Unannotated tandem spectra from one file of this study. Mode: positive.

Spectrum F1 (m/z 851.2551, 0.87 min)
mz,intensity
347.1777,133
348.2213,12
365.2635,61
467.1913,32
509.2776,683
510.3727,114
527.2278,327
528.2791,67
569.3975,14
629.3022,84
630.5350,22
671.2693,838
672.2825,203
689.2929,999
690.3179,220
731.2460,107
732.3246,31
761.2665,15
791.2805,771
792.2708,220
803.9896,20
831.8994,15
833.2529,144
834.3494,32

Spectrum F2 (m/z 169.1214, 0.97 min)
mz,intensity
95.1291,13
107.1444,16
122.0923,11
125.0862,10
141.1519,12
151.1529,999
152.1541,109
159.1935,50

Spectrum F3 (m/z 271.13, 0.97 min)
mz,intensity
121.1236,20
133.9886,11
135.0466,60
136.1659,67
138.1058,25
164.2154,17
165.1121,73
182.0733,999
183.0774,17
191.2465,11
200.2005,671
203.1034,16
207.2264,54
211.2378,33
214.1108,15
224.1615,17
225.1683,97
226.1869,14
227.1297,218
230.1290,13
252.0860,31
253.1178,127
254.1642,28
261.9336,13
263.0831,22

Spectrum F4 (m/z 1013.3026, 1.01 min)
mz,intensity
347.1908,28
509.2544,149
510.3818,18
527.3369,73
528.2738,14
629.4369,14
671.2888,249
672.2701,58
689.2390,238
690.3481,53
731.2877,26
791.3203,42
792.4250,15
833.2693,281
834.3035,93
851.2823,999
852.2822,317
893.2992,47
894.3440,17
953.3257,364
954.3208,120
995.2932,51
996.4082,19

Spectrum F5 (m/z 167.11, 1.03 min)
mz,intensity
86.0713,409
120.0776,999
126.0738,29
149.1042,137
150.1597,18
154.1015,28
158.1885,784

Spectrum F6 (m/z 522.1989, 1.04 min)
mz,intensity
281.0919,123
282.1483,155
283.0995,232
375.0232,116
385.1177,268
386.0654,133
401.0111,164
431.2473,114
433.1187,135
452.9730,501
454.0823,340
455.0469,124
461.1196,168
475.0869,433
476.0790,380
477.0900,246
485.3121,126
486.2585,138
487.0809,367
492.5561,127
498.2699,202
503.1725,872
504.2064,999
505.1389,659
506.0152,121
512.0485,228
513.0012,208
513.9351,126

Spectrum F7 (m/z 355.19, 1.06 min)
mz,intensity
165.1802,75
183.1523,173
218.2238,54
219.1219,27
224.1680,176
225.1878,23
230.1913,32
231.1622,21
242.2104,28
248.1618,81
249.2179,39
264.2644,44
266.1946,115
267.0544,66
268.1388,22
273.1028,83
285.1625,20
286.0687,23
287.0929,20
289.1836,76
301.1710,23
309.0625,26
319.2544,334
320.2911,47
336.1385,73
337.2278,999
338.2216,174
345.3375,75

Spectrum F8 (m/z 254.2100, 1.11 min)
mz,intensity
104.0095,45
137.1690,60
149.1196,34
165.1123,46
169.1821,367
171.1733,39
174.1965,37
175.2164,37
182.1440,54
182.9986,37
185.1485,64
191.1319,76
194.1473,704
195.1425,999
207.1063,679
208.2454,136
209.1747,207
210.1017,79
211.2082,247
212.1542,81
213.1526,35
225.0735,146
226.0725,50
235.0917,813
236.1572,548
237.2539,539
244.2800,149
245.1700,43

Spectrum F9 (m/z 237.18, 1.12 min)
mz,intensity
85.1130,25
91.0475,36
123.1618,29
133.0571,63
145.1322,158
146.1590,46
147.1553,24
159.1435,156
163.1496,33
165.1493,29
173.1444,46
175.1165,39
177.1676,78
180.1559,62
181.0941,53
190.1094,25
191.1396,195
193.1743,90
195.1180,34
199.1417,36
200.1926,83
201.2524,999
206.1762,49
209.1341,72
217.0292,123
218.1465,206
219.1609,666
220.1885,69

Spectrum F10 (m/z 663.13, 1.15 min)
mz,intensity
365.1709,254
405.3290,908
419.2632,534
421.1940,166
433.4937,247
447.4671,227
489.3806,999
490.5423,346
492.1090,187
501.3135,285
503.5269,167
523.7673,165
531.4746,774
532.5269,172
543.2814,195
545.5190,271
548.6512,180
551.3423,294
593.9825,256
595.0688,227
596.0193,168
607.2659,207
616.0004,188
618.2253,212
643.5967,703
644.3986,695
645.1696,426
646.0816,338

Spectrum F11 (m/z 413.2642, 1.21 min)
mz,intensity
171.1308,109
189.0986,102
276.9509,61
292.1140,78
293.1632,50
300.0820,34
301.1973,999
302.3104,148
323.1186,39
324.0851,76
325.0907,91
344.0872,157
345.0935,142
346.1461,54
352.1121,163
353.1243,165
355.2599,87
366.0339,78
366.9964,168
368.0956,76
368.9463,67
377.2088,40
394.3252,274
395.2773,360
396.1548,107
403.0066,39
403.9108,90
404.7718,36

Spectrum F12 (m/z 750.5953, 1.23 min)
mz,intensity
345.3192,161
408.1683,171
417.2539,323
426.2582,139
498.3502,208
507.3382,372
508.2083,135
527.1162,171
579.3187,336
588.4670,583
614.0588,237
622.3254,137
629.6347,230
630.2751,223
660.1792,554
669.4855,356
675.9626,155
681.9764,241
682.9054,162
685.7842,182
689.3564,294
703.7725,546
705.5482,150
713.8367,204
731.1467,246
731.9987,999
732.7267,423
741.2714,144

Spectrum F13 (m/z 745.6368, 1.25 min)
mz,intensity
401.3634,103
403.0472,125
503.0872,142
578.7656,130
583.3781,163
597.9615,308
608.8795,209
615.2109,105
616.2089,203
624.3151,129
625.1992,176
630.3258,102
631.2861,123
643.3353,157
655.1670,181
661.1008,121
676.9661,352
680.9797,123
684.3085,173
685.1514,126
698.8469,812
699.8492,156
708.9739,113
715.2664,119
718.3613,124
726.4384,680
727.2336,999
728.0636,531

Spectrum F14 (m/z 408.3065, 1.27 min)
mz,intensity
220.2321,220
221.2040,691
222.2488,113
248.2697,148
249.2591,340
250.2054,999
266.2310,961
267.2983,107
273.0819,86
278.2089,114
294.2173,127
319.1039,193
320.0803,153
339.3266,168
340.1383,310
341.0070,165
345.1143,86
349.2092,217
361.1337,110
362.2692,799
363.2180,305
364.2708,128
372.4063,135
373.4337,97
389.1542,450
390.1861,746
391.1377,417
399.4717,135

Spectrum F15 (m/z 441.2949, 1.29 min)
mz,intensity
293.1988,104
305.0462,157
315.1395,249
321.3240,76
328.1073,76
351.3145,91
352.2446,124
353.2217,288
355.3565,105
356.2853,97
371.9186,187
373.0436,249
374.0771,185
380.2052,89
381.0514,295
382.1605,95
394.3167,158
395.0916,401
396.2262,247
397.1257,128
398.0687,85
405.0887,90
422.1353,330
423.1589,999
424.2360,378
431.3469,77
432.0263,142
432.9508,112

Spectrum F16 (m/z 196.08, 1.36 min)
mz,intensity
83.0838,413
89.1116,24
96.0847,11
110.0695,28
118.1293,11
130.1485,12
134.1798,17
137.1716,18
138.1728,19
152.1186,999
153.1027,27
154.0707,12
160.1487,125
165.0030,12
166.2115,13
167.1568,60
169.0876,15
177.1373,158
178.0959,255
179.1477,97
180.0957,113

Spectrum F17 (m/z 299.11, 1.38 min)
mz,intensity
162.0972,31
163.1704,29
179.1337,42
195.2008,52
208.1356,95
209.0655,29
210.1271,79
211.1109,732
212.2049,87
213.0670,100
214.1143,28
225.1292,312
226.1279,112
227.2124,30
230.0623,51
231.1389,99
239.2197,59
252.1232,52
253.0929,112
254.1563,52
257.1811,31
263.2377,29
268.2063,59
271.1594,999
272.1120,95
280.1309,139
281.0575,240
282.1436,47

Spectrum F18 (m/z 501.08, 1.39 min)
mz,intensity
227.0579,100
297.0739,89
362.9092,73
363.9844,124
365.0012,458
411.1890,79
413.1212,109
431.9576,530
432.9435,912
433.9499,93
440.0146,63
441.0376,82
453.9821,359
454.9543,703
456.3759,82
457.1702,77
457.9724,62
467.4757,113
469.0004,87
472.8070,102
477.2995,99
481.2695,58
482.2492,594
483.0858,999
484.1115,189
491.2336,135
491.9260,64
492.7094,80

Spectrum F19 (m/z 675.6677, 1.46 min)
mz,intensity
338.3874,880
339.3729,999
351.2314,74
472.5746,43
528.2373,46
540.8552,131
541.9622,56
554.3085,53
587.0132,42
607.9634,91
608.9552,109
618.4456,39
620.3800,136
627.4629,49
630.8124,362
631.7325,201
633.5798,43
642.3334,100
645.4000,48
653.2994,43
658.1774,61
658.9148,200
660.0251,61
660.8832,72
663.3210,103
664.3708,47
667.6199,88
668.6779,92

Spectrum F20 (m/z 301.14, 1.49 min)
mz,intensity
135.0713,43
149.0530,65
165.1132,135
175.1050,40
210.0958,41
211.0660,129
212.0670,188
213.2257,199
215.1162,94
226.1459,52
230.1410,94
232.1286,837
232.9593,999
240.1480,44
241.1050,57
245.2011,171
254.1391,53
255.0593,149
256.1189,46
256.9379,54
258.9551,80
271.1552,62
272.1013,158
273.1610,63
281.1641,44
282.1700,273
283.1566,756
284.1102,79

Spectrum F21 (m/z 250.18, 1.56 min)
mz,intensity
91.0665,30
127.1545,32
135.1041,40
149.1667,114
152.1859,30
161.0921,129
165.0321,122
167.2146,29
173.1173,121
175.1055,59
181.1059,129
189.1311,59
191.2172,114
193.0874,60
203.0341,186
204.1969,81
205.2029,207
206.0494,77
207.1102,65
208.2278,76
209.1058,190
213.7642,39
214.9681,35
221.1072,39
229.1337,152
231.1262,999
232.1345,351
233.1439,150

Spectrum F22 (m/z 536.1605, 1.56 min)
mz,intensity
221.0737,33
281.0938,885
297.0540,19
298.9846,105
398.9414,48
400.0193,19
401.1917,29
414.9719,32
429.1883,28
447.0970,26
467.0432,119
468.0719,106
469.0171,80
475.2364,23
476.1322,20
488.9431,106
489.9592,107
490.9764,68
499.7611,20
502.9812,568
503.9611,29
512.1151,27
513.0915,55
517.0222,155
518.2218,318
519.0212,999
519.9994,29
534.6203,56

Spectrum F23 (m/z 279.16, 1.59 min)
mz,intensity
135.0022,35
149.1492,425
167.0379,14
190.1202,38
191.0567,27
193.0686,54
202.9418,35
204.9998,999
208.1995,26
209.1389,23
210.1131,24
211.1059,76
219.1771,32
223.0425,22
227.0016,18
230.9867,20
231.9215,56
233.0228,114
234.1388,19
235.0448,67
236.1412,32
243.2568,18
250.2100,11
251.1111,22
259.1040,12
261.1281,371
262.1141,60
270.1195,10

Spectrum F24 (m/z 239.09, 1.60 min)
mz,intensity
111.0500,391
119.1567,42
123.0425,379
125.1078,43
139.1008,141
150.1981,39
151.1771,78
153.0556,269
161.0672,47
162.1325,52
163.0797,475
168.0694,50
171.0482,51
179.1741,167
181.9110,36
183.0622,40
191.9849,60
193.0971,300
194.1162,111
195.1178,100
196.9921,218
198.0734,73
202.2384,202
211.1810,82
218.0439,31
219.1062,48
221.1516,999
222.1305,259

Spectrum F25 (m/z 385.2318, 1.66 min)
mz,intensity
171.1192,136
213.1260,311
273.1871,378
274.2646,93
281.2444,324
282.2344,179
287.1819,999
288.2608,282
295.1059,102
296.0871,176
297.2273,92
299.2481,487
300.1270,107
312.0879,82
316.2918,427
317.1582,555
318.2639,138
323.1693,85
324.1943,91
337.9679,409
339.0569,336
339.9842,159
341.0565,149
350.3752,85
365.0581,88
366.1013,735
367.2078,923
368.2057,131

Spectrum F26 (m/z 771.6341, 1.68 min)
mz,intensity
430.6607,60
498.9950,98
566.8726,208
587.0708,68
634.8391,999
635.9554,186
668.0510,90
673.5519,74
680.1729,63
682.7745,139
699.7394,107
702.6403,990
703.7740,372
706.8617,104
708.0382,86
718.5289,66
724.8179,727
725.9196,275
727.1685,99
727.8125,135
734.9644,71
739.5153,82
740.7463,90
743.8099,86
748.7937,95
752.3173,129
752.9489,592
753.7997,283

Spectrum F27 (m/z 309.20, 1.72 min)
mz,intensity
111.1243,129
117.1204,38
135.1151,94
165.1158,63
218.9925,75
220.2182,75
221.0387,604
223.0693,56
226.9917,93
237.0156,72
239.0760,58
240.9801,999
247.1610,84
249.1688,66
250.1869,48
251.1111,46
262.0056,54
263.1261,286
264.1121,110
265.0101,141
265.9582,122
267.0251,46
268.0946,38
273.3248,48
281.0933,53
290.3525,398
291.1621,821
292.2417,87

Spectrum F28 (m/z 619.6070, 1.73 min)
mz,intensity
265.2776,40
282.3407,353
310.3641,15
338.3513,999
339.2353,14
376.4125,20
378.9533,38
392.4016,30
426.9041,19
483.1449,70
499.2028,18
513.9958,98
530.0847,22
530.9736,59
531.9856,28
533.9851,17
550.4529,29
551.0549,58
551.9565,39
556.9645,16
572.9146,163
573.9367,94
595.9717,35
596.9192,23
600.4836,38
601.1564,119
601.9040,71
602.5223,20

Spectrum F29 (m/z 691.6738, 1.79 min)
mz,intensity
301.2176,191
353.3048,48
413.3314,999
449.1144,49
510.2076,63
527.1559,42
528.2815,80
554.8149,72
602.8256,89
622.4042,121
623.1176,127
623.9165,65
626.8789,50
630.0782,54
631.0616,85
644.1185,122
644.9191,376
645.9230,212
655.0439,43
658.6373,94
662.5903,45
667.6887,128
668.6670,102
671.9576,141
672.8141,695
673.8111,316
674.7349,53
681.5826,57

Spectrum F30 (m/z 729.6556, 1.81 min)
mz,intensity
281.2698,253
392.2996,205
453.2214,344
471.2953,333
539.3525,275
557.4284,249
613.8235,160
625.4628,315
643.1891,458
660.9504,420
661.9504,420
662.9141,252
668.8428,174
671.6606,137
683.0939,647
684.1273,285
692.2982,155
695.7621,164
696.7554,221
700.3046,133
705.3585,163
706.1937,226
710.0618,306
710.9713,999
711.8881,537
712.8627,235
714.7568,141
720.0099,130

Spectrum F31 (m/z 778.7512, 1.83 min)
mz,intensity
441.3772,602
641.8411,252
642.7953,266
663.2015,63
674.1458,54
690.4432,193
692.8658,59
709.8765,224
710.9571,315
711.9951,86
713.8933,68
715.0792,88
716.2520,67
718.9084,75
731.1337,134
731.9922,999
732.9641,910
734.1150,102
741.6467,117
742.7529,92
746.3566,55
751.1541,64
755.3462,99
759.8385,801
760.8370,746
761.5647,97
762.1862,241
768.9829,55

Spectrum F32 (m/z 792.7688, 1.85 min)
mz,intensity
455.4681,157
655.4720,115
656.2631,154
656.9506,321
676.0249,191
677.0948,87
694.1765,128
695.9841,152
704.9870,89
724.0922,233
724.9126,282
727.9948,218
728.8077,146
730.0056,86
745.8505,684
746.8149,808
749.0447,247
755.7147,124
756.9498,149
760.4603,239
770.2153,90
770.8682,191
771.4899,149
773.2035,117
773.8997,999
774.8136,995
775.9302,285
792.7650,96

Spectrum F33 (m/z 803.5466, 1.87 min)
mz,intensity
413.2934,340
441.3179,71
666.8489,263
734.2963,105
735.0426,150
735.7756,151
738.8397,184
739.8430,84
741.9500,83
744.4512,99
750.3732,70
756.7260,999
757.6481,285
758.6816,72
761.2607,84
766.6813,110
767.7369,78
771.4657,94
772.7233,69
779.3367,77
780.7747,112
781.8137,130
782.5658,170
783.7766,96
784.9677,808
785.8279,167
786.4918,112
789.9181,140

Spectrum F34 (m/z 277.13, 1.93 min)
mz,intensity
141.1403,23
147.1903,12
148.9331,28
150.1959,20
157.1791,43
165.0366,143
186.0114,14
187.1214,36
188.1629,39
189.1156,64
191.1581,14
201.2233,22
202.9986,999
207.0374,13
209.0841,112
217.1865,112
219.2411,13
229.1103,16
230.2329,174
230.9574,624
232.0094,36
232.8826,95
235.1680,83
240.9008,29
257.1821,19
258.1444,39
259.1066,357
260.0759,24

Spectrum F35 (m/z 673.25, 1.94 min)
mz,intensity
331.1689,446
333.2675,204
429.1644,219
500.6723,262
501.5028,194
510.1906,207
511.4700,196
537.1229,267
553.1741,194
583.1161,174
598.2479,195
603.9817,154
604.8937,195
625.9908,421
626.9838,602
628.4160,221
629.3124,198
635.2595,159
636.0270,277
648.9733,206
653.5596,298
654.3871,999
655.2799,913
656.4110,414
659.1915,216
661.6331,324
662.7978,330
663.7062,405

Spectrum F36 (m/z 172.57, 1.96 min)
mz,intensity
88.1210,18
99.8551,17
109.1416,16
112.0906,500
113.1328,48
114.1042,12
117.1387,18
127.0366,340
128.1118,563
136.0580,46
137.1108,146
144.1175,48
149.0629,34
154.0835,337
155.1502,999
156.1443,85

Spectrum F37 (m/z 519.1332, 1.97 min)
mz,intensity
280.2744,59
294.2617,63
296.2184,54
310.3049,55
334.3254,67
336.2971,86
364.3958,63
378.4190,70
390.3892,63
394.4231,63
406.4029,91
408.4960,73
418.4753,55
420.3958,78
432.2450,71
434.5092,135
446.4659,91
473.5162,56
474.5369,86
482.4301,89
483.6802,75
488.4559,63
490.5092,94
499.9108,220
500.5151,999
501.4968,400
502.6053,80
509.0392,157

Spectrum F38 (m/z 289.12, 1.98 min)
mz,intensity
152.1803,11
157.1275,29
158.2078,23
173.1758,18
174.2045,15
175.2165,64
176.1931,18
189.2011,35
193.9116,11
199.1427,59
201.2253,132
219.2341,12
222.2519,19
226.0431,24
228.2719,25
229.2537,48
243.2103,22
244.2476,32
245.2131,33
246.7376,23
253.2498,61
254.1773,44
270.1572,125
271.1262,999
272.1586,104
273.2909,36
280.2407,91
281.1349,32

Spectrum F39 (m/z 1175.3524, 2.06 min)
mz,intensity
509.3444,54
527.3228,32
629.2842,14
641.7147,11
671.3118,74
672.3288,19
689.3159,76
690.3957,10
731.2952,10
732.5963,14
791.2768,22
833.2659,143
834.3370,36
851.3522,290
852.3490,72
893.3510,47
953.4170,33
995.3763,143
996.3127,48
1013.3535,999
1014.4294,381
1055.3584,35
1056.2864,26
1115.3019,186
1116.4211,78
1141.5676,11
1144.8168,17
1157.2871,17

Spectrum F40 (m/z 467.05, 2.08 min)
mz,intensity
245.1813,82
287.1883,219
305.1310,271
312.9760,76
330.2220,83
331.1208,250
347.2059,135
352.0530,139
355.1891,96
378.0284,77
378.9878,170
381.0871,84
398.0144,228
399.0072,439
407.0635,295
408.3564,77
420.0285,272
421.0253,420
422.3344,80
423.2486,109
424.2253,95
431.2998,147
437.9851,102
447.5264,76
448.1328,509
449.1143,999
450.1198,120
457.0757,115

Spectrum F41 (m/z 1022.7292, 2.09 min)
mz,intensity
441.4635,146
536.3301,73
554.4081,69
582.3510,90
613.9493,79
645.2564,67
667.3984,163
671.5596,177
679.1096,181
681.4156,118
685.4701,999
686.3544,160
695.4288,117
794.4982,85
863.5695,131
891.3374,107
896.4144,73
909.5828,210
975.0582,183
976.0475,180
987.8765,81
994.7638,67
1001.1367,79
1003.1989,71
1004.5277,700
1005.5693,99
1006.4164,111
1007.8295,115

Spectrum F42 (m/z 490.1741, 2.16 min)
mz,intensity
207.0268,229
267.1461,125
284.9016,156
347.1412,211
353.1107,362
369.1912,134
376.0205,142
387.0735,283
401.0416,273
402.1537,127
420.8336,999
421.9458,277
422.8893,149
428.8419,224
432.0321,214
439.9637,104
443.0262,373
444.0283,233
445.1449,194
446.2432,148
453.0330,109
454.1603,136
455.4680,287
471.0827,645
472.1196,891
473.1628,441
480.2242,155
481.0646,176

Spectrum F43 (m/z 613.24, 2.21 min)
mz,intensity
267.0452,76
269.0878,105
283.1518,85
355.0853,494
356.1189,492
357.1553,999
358.1664,271
369.0745,98
370.1324,145
449.0285,200
450.0722,127
451.1772,85
469.0372,240
476.9069,279
487.0240,114
516.0048,129
544.2720,157
544.9872,519
545.9673,126
566.2188,169
567.0051,542
568.0337,103
578.3152,81
589.8143,183
593.8429,207
594.9023,752
595.9775,233
603.6090,106

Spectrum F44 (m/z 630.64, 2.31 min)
mz,intensity
347.1806,23
426.9294,38
449.0131,999
450.0073,91
469.1589,29
493.9514,37
495.0589,116
509.2425,17
543.0404,16
560.8855,40
561.8462,74
562.8765,171
569.9252,18
570.6726,16
581.7072,21
582.8790,38
583.9341,77
584.8763,134
587.2220,15
599.4949,15
606.1604,25
607.8624,25
608.7406,24
611.2595,35
611.9424,123
612.8932,152
614.0420,18
620.4257,20

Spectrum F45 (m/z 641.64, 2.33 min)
mz,intensity
347.1214,64
400.9587,121
436.9033,22
449.0012,509
450.1478,64
471.0538,89
489.0125,126
504.9285,114
506.0091,38
528.3837,24
552.1439,54
553.0056,181
554.0406,999
569.9277,30
570.9438,30
572.1185,197
572.9298,184
573.8164,68
594.3317,75
594.9724,233
596.0012,151
609.9462,23
617.6593,38
618.4541,22
622.2969,40
623.0038,141
623.8992,105
624.9899,27

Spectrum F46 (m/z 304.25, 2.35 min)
mz,intensity
135.0698,218
161.0914,62
165.0455,101
167.0686,144
171.1406,132
191.2169,68
199.1669,71
201.1727,211
204.9943,68
213.1961,67
215.0521,999
217.0431,690
219.0785,74
231.1122,102
233.0381,151
234.9775,884
236.0582,83
236.9285,263
243.1865,98
245.1536,56
257.0776,224
258.1533,66
259.1001,233
260.1108,58
261.0904,62
285.1934,491
286.0806,287
287.0374,546

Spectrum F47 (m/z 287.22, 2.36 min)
mz,intensity
135.0358,96
149.1610,180
150.0632,239
151.1269,125
161.0078,275
175.0699,118
197.0470,134
198.0743,96
201.1155,117
215.1183,114
217.1565,173
218.0632,568
219.1487,271
223.0264,104
225.0020,94
226.0763,73
227.0616,91
229.2005,83
241.0135,759
242.1268,169
243.1089,189
244.0770,71
245.1482,67
257.0942,66
258.1644,77
259.1784,83
269.1302,999
270.1408,130

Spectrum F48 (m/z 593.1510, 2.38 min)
mz,intensity
355.0712,420
447.0294,63
456.3392,214
457.1266,191
458.1111,73
481.0133,64
504.7788,84
506.8498,76
508.8686,121
523.8879,214
524.8456,616
525.9562,186
528.9656,82
531.9971,90
532.9423,130
545.9675,302
546.8930,959
547.8787,263
548.9945,107
557.0293,65
561.4497,126
563.0302,71
569.6977,72
572.2488,68
573.8851,387
575.0422,999
575.9948,387
576.8404,110

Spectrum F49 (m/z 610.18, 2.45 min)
mz,intensity
221.2122,42
267.0824,143
281.0812,62
283.3176,43
285.0502,35
355.1735,999
356.0990,42
371.2282,43
415.0613,26
472.8723,67
473.9984,23
474.8845,31
525.1445,17
539.3047,24
540.8369,70
541.9936,64
542.9934,41
550.5186,18
562.9279,84
563.8879,92
564.8535,86
566.1190,17
577.0703,26
587.2185,51
590.9015,78
591.9192,133
592.8688,166
600.1501,17

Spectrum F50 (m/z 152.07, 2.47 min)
mz,intensity
89.1102,16
108.1324,999
116.9440,327
123.0917,17
134.1417,72
135.0464,12

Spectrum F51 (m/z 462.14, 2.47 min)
mz,intensity
227.1800,89
287.3557,110
301.3452,88
325.0320,280
326.0172,110
335.1873,129
349.3890,110
364.7173,84
371.0857,125
373.1125,108
377.0293,177
389.1501,85
392.9871,865
393.9409,288
394.9514,232
401.0219,82
405.2181,109
414.9383,392
415.9679,235
416.9895,264
419.2695,123
425.2144,94
427.4678,860
433.1184,82
443.0671,920
444.0140,691
444.9720,999
453.3499,103

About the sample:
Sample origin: Bacillus
MS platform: LTQ FT
This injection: method: nanoDESI LTQ FT; material: bacterial colony
Data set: MS/MS networking guided analysis of molecule and gene cluster families - Figure 1
